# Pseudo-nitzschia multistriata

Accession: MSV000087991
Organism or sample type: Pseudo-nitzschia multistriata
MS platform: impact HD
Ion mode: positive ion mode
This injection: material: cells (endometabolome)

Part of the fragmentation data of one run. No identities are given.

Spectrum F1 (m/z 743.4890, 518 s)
Peak: 80.0109 / 40; Peak: 176.9685 / 32; Peak: 194.9810 / 999; Peak: 237.2035 / 43; Peak: 495.2619 / 58; Peak: 547.4703 / 126; Peak: 549.4875 / 122; Peak: 551.3253 / 67; Peak: 551.4943 / 30; Peak: 569.4410 / 46; Peak: 607.3955 / 51; Peak: 741.4291 / 108; Peak: 741.4762 / 131

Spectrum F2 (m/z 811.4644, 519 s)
Peak: 122.0664 / 29; Peak: 184.0479 / 45; Peak: 198.9548 / 48; Peak: 270.9709 / 26; Peak: 272.9705 / 17; Peak: 330.0186 / 20; Peak: 347.1841 / 20; Peak: 353.2592 / 19; Peak: 459.2052 / 18; Peak: 555.2193 / 151; Peak: 556.2255 / 65; Peak: 581.2391 / 44; Peak: 582.2309 / 22; Peak: 583.2518 / 102; Peak: 584.2577 / 25; Peak: 587.4574 / 18; Peak: 588.4750 / 20; Peak: 589.4832 / 125; Peak: 809.4509 / 329; Peak: 811.4651 / 999

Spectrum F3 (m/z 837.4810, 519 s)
Peak: 138.0596 / 26; Peak: 173.0549 / 28; Peak: 329.0149 / 29; Peak: 554.2757 / 45; Peak: 581.2371 / 97; Peak: 583.2494 / 185; Peak: 584.2527 / 36; Peak: 835.4681 / 116; Peak: 837.4842 / 999

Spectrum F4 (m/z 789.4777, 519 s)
Peak: 122.0631 / 73; Peak: 123.0682 / 41; Peak: 123.0881 / 38; Peak: 124.0548 / 188; Peak: 132.1101 / 58; Peak: 176.9679 / 60; Peak: 177.0673 / 36; Peak: 184.0491 / 55; Peak: 194.9806 / 999; Peak: 223.0822 / 42; Peak: 304.2167 / 42; Peak: 311.2441 / 60; Peak: 313.2670 / 41; Peak: 351.2370 / 34; Peak: 353.2632 / 54; Peak: 479.2256 / 74; Peak: 495.2618 / 51; Peak: 496.2697 / 58; Peak: 551.3235 / 68; Peak: 552.2302 / 34; Peak: 552.3268 / 44; Peak: 553.2589 / 39; Peak: 561.4436 / 150; Peak: 562.4466 / 82; Peak: 563.4683 / 343; Peak: 564.4611 / 112; Peak: 565.4673 / 41; Peak: 597.4861 / 70; Peak: 598.4996 / 46; Peak: 607.3983 / 59; Peak: 608.3896 / 72; Peak: 617.4554 / 63; Peak: 618.4575 / 43; Peak: 619.4665 / 107; Peak: 786.4341 / 79; Peak: 787.4601 / 84

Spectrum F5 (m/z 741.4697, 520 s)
Peak: 192.9613 / 36; Peak: 194.9809 / 999; Peak: 195.9797 / 39; Peak: 198.9504 / 113; Peak: 413.2056 / 30; Peak: 487.2422 / 46; Peak: 547.4678 / 113; Peak: 549.4902 / 87; Peak: 569.4529 / 64; Peak: 738.4374 / 160; Peak: 739.4451 / 60

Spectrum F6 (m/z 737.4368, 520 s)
Peak: 176.9654 / 23; Peak: 184.0474 / 31; Peak: 194.9808 / 255; Peak: 198.9525 / 682; Peak: 199.9564 / 37; Peak: 200.9569 / 21; Peak: 216.9649 / 159; Peak: 273.1639 / 48; Peak: 299.1799 / 27; Peak: 311.2381 / 30; Peak: 409.1635 / 33; Peak: 413.1948 / 28; Peak: 435.1818 / 45; Peak: 437.1992 / 22; Peak: 461.2255 / 28; Peak: 483.2052 / 28; Peak: 487.2407 / 73; Peak: 509.2196 / 46; Peak: 547.4716 / 42; Peak: 663.3970 / 27; Peak: 719.4107 / 23; Peak: 735.4315 / 55; Peak: 737.4379 / 999

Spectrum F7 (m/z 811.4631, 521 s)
Peak: 146.1264 / 31; Peak: 153.1128 / 34; Peak: 198.9527 / 251; Peak: 216.9680 / 57; Peak: 270.9716 / 46; Peak: 323.1431 / 29; Peak: 347.1812 / 37; Peak: 435.1840 / 50; Peak: 437.1997 / 31; Peak: 481.2396 / 27; Peak: 483.1856 / 60; Peak: 535.2469 / 41; Peak: 555.2171 / 176; Peak: 556.2238 / 69; Peak: 557.2240 / 34; Peak: 581.2460 / 86; Peak: 583.2508 / 154; Peak: 584.2537 / 37; Peak: 589.4828 / 34; Peak: 613.5654 / 27; Peak: 695.4550 / 33; Peak: 751.4528 / 27; Peak: 809.4495 / 426; Peak: 811.4614 / 999

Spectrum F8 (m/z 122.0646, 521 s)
Peak: 79.0166 / 58; Peak: 81.0311 / 50; Peak: 83.0235 / 70; Peak: 94.0301 / 109; Peak: 95.0135 / 101; Peak: 106.0321 / 348; Peak: 106.9998 / 47; Peak: 107.0391 / 324; Peak: 120.0476 / 73; Peak: 122.0656 / 999

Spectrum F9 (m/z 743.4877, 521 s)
Peak: 81.0324 / 45; Peak: 194.9809 / 999; Peak: 195.9839 / 35; Peak: 547.4740 / 104; Peak: 548.4790 / 36; Peak: 549.4830 / 94; Peak: 569.4564 / 69; Peak: 570.4600 / 34; Peak: 571.4739 / 36; Peak: 741.4214 / 172; Peak: 741.4651 / 136; Peak: 743.4922 / 72

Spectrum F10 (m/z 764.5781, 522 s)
Peak: 102.0930 / 230; Peak: 198.9522 / 999; Peak: 199.9551 / 39; Peak: 216.9662 / 117; Peak: 299.1837 / 68; Peak: 301.1958 / 34; Peak: 435.1786 / 121; Peak: 436.1719 / 33; Peak: 509.2209 / 84; Peak: 689.4196 / 39; Peak: 761.4418 / 55; Peak: 762.4476 / 30

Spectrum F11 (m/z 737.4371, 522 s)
Peak: 194.9820 / 41; Peak: 198.9521 / 935; Peak: 199.9552 / 33; Peak: 216.9643 / 80; Peak: 273.1637 / 47; Peak: 299.1801 / 31; Peak: 435.1801 / 49; Peak: 461.2214 / 39; Peak: 483.2061 / 38; Peak: 487.2356 / 53; Peak: 509.2207 / 79; Peak: 663.4056 / 33; Peak: 735.4244 / 30; Peak: 737.4371 / 999

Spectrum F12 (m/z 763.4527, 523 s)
Peak: 176.9698 / 45; Peak: 198.9521 / 999; Peak: 199.9590 / 63; Peak: 216.9643 / 155; Peak: 299.1784 / 41; Peak: 435.1791 / 80; Peak: 437.1909 / 47; Peak: 487.2354 / 74; Peak: 489.2554 / 40; Peak: 509.2242 / 129; Peak: 510.2240 / 37; Peak: 529.2433 / 31; Peak: 719.2991 / 39; Peak: 761.4390 / 73; Peak: 763.4503 / 809

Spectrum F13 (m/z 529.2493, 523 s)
Peak: 198.9525 / 999; Peak: 216.9632 / 159; Peak: 267.1030 / 34; Peak: 435.1798 / 348; Peak: 436.1863 / 52; Peak: 437.1986 / 708; Peak: 438.2069 / 152; Peak: 439.2076 / 46; Peak: 455.2278 / 42; Peak: 473.2811 / 48; Peak: 527.2286 / 59; Peak: 527.2782 / 63; Peak: 529.2502 / 350

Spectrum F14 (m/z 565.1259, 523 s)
Peak: 253.0878 / 25; Peak: 295.1358 / 29; Peak: 318.9073 / 33; Peak: 436.9626 / 107; Peak: 437.9725 / 42; Peak: 438.9563 / 35; Peak: 563.1094 / 49; Peak: 565.1252 / 999

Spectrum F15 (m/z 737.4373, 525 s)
Peak: 104.9570 / 45; Peak: 176.9648 / 27; Peak: 186.9717 / 147; Peak: 198.9523 / 885; Peak: 216.9626 / 140; Peak: 226.9362 / 27; Peak: 228.9611 / 31; Peak: 244.9310 / 63; Peak: 254.9658 / 139; Peak: 268.9828 / 166; Peak: 269.9879 / 31; Peak: 271.9595 / 42; Peak: 299.1836 / 36; Peak: 369.1755 / 27; Peak: 409.1599 / 45; Peak: 413.1988 / 44; Peak: 435.1746 / 74; Peak: 461.2165 / 42; Peak: 483.1998 / 28; Peak: 487.2357 / 43; Peak: 509.2191 / 90; Peak: 547.4696 / 53; Peak: 663.4100 / 37; Peak: 720.4185 / 32; Peak: 737.4379 / 999

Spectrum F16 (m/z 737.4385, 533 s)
Peak: 176.9672 / 62; Peak: 184.0477 / 70; Peak: 186.9772 / 62; Peak: 194.9815 / 326; Peak: 198.9535 / 617; Peak: 216.9679 / 80; Peak: 237.2048 / 63; Peak: 239.2220 / 49; Peak: 254.9580 / 55; Peak: 268.9868 / 65; Peak: 409.1718 / 59; Peak: 483.2106 / 49; Peak: 487.2490 / 169; Peak: 547.4751 / 98; Peak: 548.4814 / 75; Peak: 549.4895 / 105; Peak: 550.4911 / 69; Peak: 735.4448 / 72; Peak: 737.4419 / 999

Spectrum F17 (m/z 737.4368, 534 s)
Peak: 123.0127 / 72; Peak: 184.0508 / 97; Peak: 194.9807 / 576; Peak: 195.9797 / 71; Peak: 198.9529 / 754; Peak: 216.9636 / 144; Peak: 217.9717 / 51; Peak: 219.1903 / 69; Peak: 254.9680 / 60; Peak: 311.2435 / 49; Peak: 312.2430 / 48; Peak: 313.2579 / 48; Peak: 435.1803 / 64; Peak: 483.2059 / 50; Peak: 487.2368 / 111; Peak: 509.2277 / 60; Peak: 545.4589 / 56; Peak: 547.4715 / 291; Peak: 548.4730 / 56; Peak: 549.4835 / 139; Peak: 551.5087 / 47; Peak: 737.4351 / 999

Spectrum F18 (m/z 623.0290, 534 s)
Peak: 104.9579 / 97; Peak: 125.9630 / 62; Peak: 132.9570 / 47; Peak: 172.9570 / 58; Peak: 245.9205 / 131; Peak: 248.9599 / 92; Peak: 254.9630 / 73; Peak: 268.9123 / 52; Peak: 289.9268 / 44; Peak: 331.9494 / 97; Peak: 332.9257 / 50; Peak: 349.9565 / 55; Peak: 354.9301 / 49; Peak: 373.9587 / 83; Peak: 391.9708 / 59; Peak: 393.9695 / 167; Peak: 413.9677 / 197; Peak: 415.9620 / 108; Peak: 434.9703 / 45; Peak: 455.9800 / 162; Peak: 475.9955 / 149; Peak: 477.9860 / 481; Peak: 478.9906 / 55; Peak: 540.0026 / 906; Peak: 541.0087 / 138; Peak: 558.0169 / 369; Peak: 620.5980 / 78; Peak: 623.0312 / 999

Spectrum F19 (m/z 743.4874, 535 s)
Peak: 194.9801 / 999; Peak: 311.2469 / 84; Peak: 505.2513 / 50; Peak: 547.4680 / 145; Peak: 549.4834 / 96; Peak: 550.4936 / 100; Peak: 569.4481 / 67; Peak: 739.4224 / 62; Peak: 741.4669 / 141

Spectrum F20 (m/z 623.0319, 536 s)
Peak: 125.9619 / 66; Peak: 248.8997 / 39; Peak: 287.9347 / 74; Peak: 289.9286 / 60; Peak: 290.9149 / 44; Peak: 291.9221 / 34; Peak: 292.9087 / 34; Peak: 309.9346 / 76; Peak: 331.9456 / 148; Peak: 349.9539 / 36; Peak: 351.9502 / 100; Peak: 352.9297 / 51; Peak: 353.9424 / 41; Peak: 371.9570 / 51; Peak: 393.9631 / 164; Peak: 411.9669 / 45; Peak: 413.9659 / 101; Peak: 414.9544 / 55; Peak: 415.9723 / 124; Peak: 416.9464 / 41; Peak: 455.9811 / 195; Peak: 457.9773 / 111; Peak: 475.9887 / 215; Peak: 477.9854 / 434; Peak: 495.9894 / 35; Peak: 540.0035 / 949; Peak: 541.0078 / 92; Peak: 558.0119 / 466; Peak: 559.0126 / 56; Peak: 623.0322 / 999

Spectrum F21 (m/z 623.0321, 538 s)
Peak: 125.9611 / 35; Peak: 204.9552 / 53; Peak: 269.9199 / 62; Peak: 287.9306 / 56; Peak: 289.9288 / 60; Peak: 290.9174 / 50; Peak: 291.9286 / 50; Peak: 309.9442 / 35; Peak: 329.9421 / 47; Peak: 331.9436 / 166; Peak: 333.9363 / 46; Peak: 351.9464 / 81; Peak: 353.9444 / 53; Peak: 373.9535 / 47; Peak: 391.9696 / 65; Peak: 393.9606 / 229; Peak: 413.9698 / 156; Peak: 415.9630 / 123; Peak: 455.9827 / 163; Peak: 457.9845 / 37; Peak: 475.9875 / 227; Peak: 477.9836 / 431; Peak: 495.9954 / 44; Peak: 540.0040 / 999; Peak: 541.0060 / 98; Peak: 558.0141 / 307; Peak: 559.0139 / 58; Peak: 602.0155 / 43; Peak: 623.0323 / 991

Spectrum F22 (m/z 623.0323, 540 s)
Peak: 125.9598 / 43; Peak: 245.9198 / 39; Peak: 267.9212 / 43; Peak: 274.9128 / 35; Peak: 289.9261 / 56; Peak: 290.9114 / 36; Peak: 291.9224 / 35; Peak: 311.9339 / 35; Peak: 329.9433 / 36; Peak: 331.9418 / 146; Peak: 349.9546 / 51; Peak: 351.9487 / 64; Peak: 353.9470 / 36; Peak: 373.9582 / 73; Peak: 393.9605 / 198; Peak: 413.9689 / 137; Peak: 415.9670 / 118; Peak: 455.9850 / 191; Peak: 457.9821 / 45; Peak: 475.9876 / 193; Peak: 477.9844 / 355; Peak: 478.9886 / 46; Peak: 493.9957 / 35; Peak: 540.0030 / 868; Peak: 541.0054 / 110; Peak: 558.0150 / 375; Peak: 559.0211 / 53; Peak: 602.0212 / 39; Peak: 623.0320 / 999

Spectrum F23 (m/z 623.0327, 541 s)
Peak: 245.9208 / 59; Peak: 287.9332 / 40; Peak: 289.9285 / 79; Peak: 290.9143 / 35; Peak: 291.9255 / 52; Peak: 329.9448 / 44; Peak: 331.9421 / 131; Peak: 333.9373 / 50; Peak: 351.9490 / 81; Peak: 353.9463 / 44; Peak: 373.9544 / 58; Peak: 393.9615 / 201; Peak: 413.9714 / 105; Peak: 414.9587 / 37; Peak: 415.9636 / 126; Peak: 455.9829 / 163; Peak: 457.9769 / 45; Peak: 475.9899 / 216; Peak: 477.9841 / 379; Peak: 478.9850 / 41; Peak: 540.0032 / 999; Peak: 541.0063 / 113; Peak: 558.0146 / 282; Peak: 559.0243 / 38; Peak: 623.0311 / 978

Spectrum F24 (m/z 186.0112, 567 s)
Peak: 60.9451 / 68; Peak: 96.9721 / 85; Peak: 98.9663 / 56; Peak: 100.9836 / 65; Peak: 102.9596 / 97; Peak: 104.9587 / 69; Peak: 118.9354 / 105; Peak: 120.9756 / 316; Peak: 122.9726 / 155; Peak: 131.9429 / 52; Peak: 134.9682 / 69; Peak: 138.9885 / 999; Peak: 140.9842 / 443; Peak: 145.9903 / 52; Peak: 158.9966 / 122; Peak: 162.0090 / 72; Peak: 162.9942 / 203; Peak: 164.0032 / 270; Peak: 164.9998 / 58; Peak: 181.0044 / 522

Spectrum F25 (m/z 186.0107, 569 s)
Peak: 60.9442 / 50; Peak: 96.9727 / 154; Peak: 98.9408 / 63; Peak: 100.9832 / 40; Peak: 102.9632 / 112; Peak: 104.9135 / 39; Peak: 116.9430 / 50; Peak: 118.9972 / 52; Peak: 119.9941 / 41; Peak: 120.9764 / 350; Peak: 122.9732 / 55; Peak: 132.9639 / 61; Peak: 137.0087 / 82; Peak: 138.9888 / 999; Peak: 139.9965 / 80; Peak: 140.9855 / 344; Peak: 144.9769 / 57; Peak: 155.9509 / 41; Peak: 162.0127 / 42; Peak: 162.9933 / 219; Peak: 164.0037 / 109; Peak: 181.0055 / 419; Peak: 182.0083 / 40

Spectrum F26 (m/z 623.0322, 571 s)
Peak: 125.9599 / 38; Peak: 269.9209 / 42; Peak: 287.9340 / 46; Peak: 289.9294 / 78; Peak: 290.9135 / 47; Peak: 291.9245 / 40; Peak: 309.9416 / 35; Peak: 311.9335 / 40; Peak: 331.9410 / 114; Peak: 351.9480 / 79; Peak: 353.9447 / 45; Peak: 393.9639 / 233; Peak: 395.9566 / 35; Peak: 413.9699 / 139; Peak: 415.9636 / 102; Peak: 455.9818 / 177; Peak: 457.9755 / 59; Peak: 475.9889 / 196; Peak: 477.9846 / 347; Peak: 478.9810 / 57; Peak: 540.0031 / 937; Peak: 541.0092 / 95; Peak: 558.0150 / 304; Peak: 559.0138 / 35; Peak: 623.0327 / 999

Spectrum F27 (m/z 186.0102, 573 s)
Peak: 60.9469 / 49; Peak: 96.9724 / 217; Peak: 98.9699 / 54; Peak: 100.9822 / 89; Peak: 102.9632 / 136; Peak: 118.9346 / 100; Peak: 120.9756 / 289; Peak: 138.9895 / 999; Peak: 140.9857 / 347; Peak: 144.9810 / 120; Peak: 145.9930 / 52; Peak: 158.9948 / 62; Peak: 162.9925 / 167; Peak: 164.0028 / 124; Peak: 181.0041 / 575

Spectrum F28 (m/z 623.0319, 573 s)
Peak: 245.9191 / 34; Peak: 269.9195 / 37; Peak: 287.9324 / 41; Peak: 289.9289 / 79; Peak: 290.9153 / 48; Peak: 291.9263 / 41; Peak: 331.9428 / 124; Peak: 349.9532 / 35; Peak: 351.9503 / 84; Peak: 352.9337 / 44; Peak: 353.9438 / 48; Peak: 373.9567 / 46; Peak: 393.9623 / 206; Peak: 395.9572 / 43; Peak: 413.9694 / 133; Peak: 415.9660 / 158; Peak: 455.9818 / 156; Peak: 457.9776 / 66; Peak: 475.9881 / 206; Peak: 477.9835 / 338; Peak: 478.9853 / 41; Peak: 540.0029 / 914; Peak: 541.0056 / 131; Peak: 558.0157 / 393; Peak: 559.0164 / 43; Peak: 623.0317 / 999

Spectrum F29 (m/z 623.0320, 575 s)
Peak: 287.9315 / 38; Peak: 289.9289 / 63; Peak: 290.9120 / 36; Peak: 291.9224 / 39; Peak: 329.9488 / 50; Peak: 331.9424 / 105; Peak: 333.9364 / 33; Peak: 351.9481 / 77; Peak: 353.9467 / 40; Peak: 373.9554 / 42; Peak: 391.9670 / 42; Peak: 393.9608 / 215; Peak: 395.9581 / 52; Peak: 413.9691 / 130; Peak: 415.9650 / 124; Peak: 455.9817 / 197; Peak: 457.9762 / 66; Peak: 475.9878 / 233; Peak: 477.9839 / 374; Peak: 478.9840 / 43; Peak: 540.0032 / 953; Peak: 541.0063 / 115; Peak: 558.0149 / 351; Peak: 623.0311 / 999

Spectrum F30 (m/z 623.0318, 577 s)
Peak: 269.9225 / 40; Peak: 287.9320 / 54; Peak: 289.9297 / 62; Peak: 290.9138 / 38; Peak: 291.9250 / 49; Peak: 309.9415 / 42; Peak: 329.9462 / 37; Peak: 331.9421 / 123; Peak: 349.9523 / 44; Peak: 351.9510 / 75; Peak: 353.9460 / 46; Peak: 373.9521 / 41; Peak: 393.9625 / 210; Peak: 395.9581 / 38; Peak: 411.9730 / 35; Peak: 413.9709 / 160; Peak: 415.9651 / 132; Peak: 455.9829 / 207; Peak: 457.9803 / 67; Peak: 475.9881 / 201; Peak: 477.9837 / 384; Peak: 478.9843 / 41; Peak: 540.0037 / 943; Peak: 541.0051 / 137; Peak: 558.0141 / 338; Peak: 559.0172 / 43; Peak: 623.0328 / 999

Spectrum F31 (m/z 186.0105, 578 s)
Peak: 60.9463 / 64; Peak: 78.9577 / 57; Peak: 96.9736 / 64; Peak: 100.9818 / 42; Peak: 102.9621 / 106; Peak: 116.9407 / 55; Peak: 118.9971 / 62; Peak: 119.9912 / 49; Peak: 120.9764 / 316; Peak: 122.9738 / 72; Peak: 137.0089 / 128; Peak: 138.9568 / 41; Peak: 138.9890 / 999; Peak: 140.9860 / 200; Peak: 162.0081 / 45; Peak: 162.9933 / 151; Peak: 163.9992 / 90; Peak: 181.0040 / 355

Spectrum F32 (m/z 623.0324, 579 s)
Peak: 247.9139 / 34; Peak: 274.9170 / 40; Peak: 287.9318 / 40; Peak: 289.9290 / 57; Peak: 290.9147 / 44; Peak: 291.9231 / 54; Peak: 309.9382 / 35; Peak: 329.9474 / 52; Peak: 331.9413 / 111; Peak: 333.9384 / 44; Peak: 351.9480 / 80; Peak: 353.9457 / 50; Peak: 393.9601 / 188; Peak: 395.9612 / 32; Peak: 413.9698 / 165; Peak: 415.9648 / 124; Peak: 455.9820 / 154; Peak: 457.9779 / 82; Peak: 475.9875 / 238; Peak: 477.9841 / 349; Peak: 478.9803 / 41; Peak: 540.0033 / 986; Peak: 541.0040 / 106; Peak: 558.0164 / 278; Peak: 559.0151 / 38; Peak: 623.0321 / 999
